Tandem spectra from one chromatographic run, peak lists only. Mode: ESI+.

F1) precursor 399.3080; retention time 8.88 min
strong (>30%): 399.308

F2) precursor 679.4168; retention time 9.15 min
strong (>30%): 679.418
medium (5-30%): 415.176 323.187 267.124
weak (<5%): 571.419 527.299 471.242

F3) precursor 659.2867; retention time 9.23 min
strong (>30%): 659.286
medium (5-30%): 637.305 551.329

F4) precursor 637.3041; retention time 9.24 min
strong (>30%): 581.242 559.516 525.180
medium (5-30%): 588.553 573.531 522.596 494.564 469.117 440.208 415.279 282.280
weak (<5%): 589.557 586.537 527.186 309.328

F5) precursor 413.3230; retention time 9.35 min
strong (>30%): 413.324

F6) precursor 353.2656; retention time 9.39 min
strong (>30%): 353.266
weak (<5%): 313.275 308.294 301.140 296.200 295.194

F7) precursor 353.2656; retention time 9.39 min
strong (>30%): 295.194
medium (5-30%): 313.275 282.279

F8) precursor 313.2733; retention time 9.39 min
strong (>30%): 295.194
medium (5-30%): 313.275 282.279

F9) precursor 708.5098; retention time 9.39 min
strong (>30%): 685.434 551.328 495.265 353.266
medium (5-30%): 663.452 607.390 413.266
weak (<5%): 295.194

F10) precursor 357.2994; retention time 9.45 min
strong (>30%): 287.194

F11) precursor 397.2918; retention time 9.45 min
strong (>30%): 287.194

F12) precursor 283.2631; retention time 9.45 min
strong (>30%): 184.889

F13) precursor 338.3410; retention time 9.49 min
strong (>30%): 158.964

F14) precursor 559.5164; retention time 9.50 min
strong (>30%): 523.600 310.310 254.249
medium (5-30%): 525.182 496.570 471.340 441.210 429.283 360.325

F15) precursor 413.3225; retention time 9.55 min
strong (>30%): 413.323 368.423
medium (5-30%): 320.863 301.212

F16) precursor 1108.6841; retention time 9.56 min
strong (>30%): 1086.702 1064.720
medium (5-30%): 1108.684 1046.707 699.465
weak (<5%): 951.639 681.450 610.443 559.517

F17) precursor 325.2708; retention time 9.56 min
strong (>30%): 184.889

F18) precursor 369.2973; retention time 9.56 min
strong (>30%): 369.297 320.863

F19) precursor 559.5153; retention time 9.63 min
strong (>30%): 546.489 528.481 523.600 495.569
medium (5-30%): 545.499 519.259 393.249 384.143 296.293

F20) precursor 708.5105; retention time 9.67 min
strong (>30%): 685.435
medium (5-30%): 659.569 613.563
weak (<5%): 701.412 660.571 609.400

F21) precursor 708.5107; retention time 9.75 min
strong (>30%): 685.436 607.390
weak (<5%): 537.537 413.268

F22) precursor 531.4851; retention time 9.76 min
strong (>30%): 406.329 254.248
medium (5-30%): 527.403 503.298 499.373 499.369 481.312 472.903 449.302 437.189 420.887 378.915 311.316 253.262

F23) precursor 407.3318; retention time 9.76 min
strong (>30%): 388.851 216.924 158.965
medium (5-30%): 371.233 368.425 360.324 326.963

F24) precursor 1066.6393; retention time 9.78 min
strong (>30%): 1044.656 1022.675 685.439
medium (5-30%): 1066.638 1047.710 1030.642 1004.666 699.468 667.436 455.288
weak (<5%): 1047.708 1036.718 1008.661 923.605 909.588 824.524 582.417 568.372

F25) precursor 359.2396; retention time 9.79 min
strong (>30%): 359.238

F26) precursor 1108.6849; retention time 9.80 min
strong (>30%): 1086.703 1064.722 1044.656
medium (5-30%): 1108.684 1088.620 1066.638 1022.675 685.439
weak (<5%): 1072.689 1047.710 1047.708 1004.666 699.468 455.288

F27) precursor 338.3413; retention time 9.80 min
strong (>30%): 320.865 226.952
medium (5-30%): 280.896 252.875 184.890

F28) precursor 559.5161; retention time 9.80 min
strong (>30%): 559.517 531.485
medium (5-30%): 471.341
weak (<5%): 536.574 517.315 406.329 327.339 311.316 283.264 253.262

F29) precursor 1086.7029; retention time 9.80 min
strong (>30%): 1086.703 1064.722 1044.656
medium (5-30%): 1066.638 1022.675 685.439
weak (<5%): 1078.732 1072.689 1047.710 1047.708 1036.718 824.524 823.501 737.543 699.468

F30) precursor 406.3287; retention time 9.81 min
strong (>30%): 320.865 252.875 184.890 174.954

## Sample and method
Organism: Bacillus
MS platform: Waters Vion IMS QTof
Study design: Fermentation broths of 20 Bacillus strains were tested for antibacterial activity against a highly lethal Vibrio strain. Strains fall into two phylogenetic groups (B1 and B2), with B2 showing stronger inhibition. Metabolomics with PCA and OPLS-DA was used to find biomarkers of the active group.
Strain: Bacillus phylogenetic group B1
Material: fermentation broth supernatant
Extract: ethyl acetate
Sample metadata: chromatography: Reversed phase; ACQUITY UPLC BEH C18 (50 x 2.1mm,1.7um)
Study: Metabolomics and Molecular Networking-Guided Screening of Bacillus-Derived Bioactive Compounds Against a Highly Lethal Vibrio Species
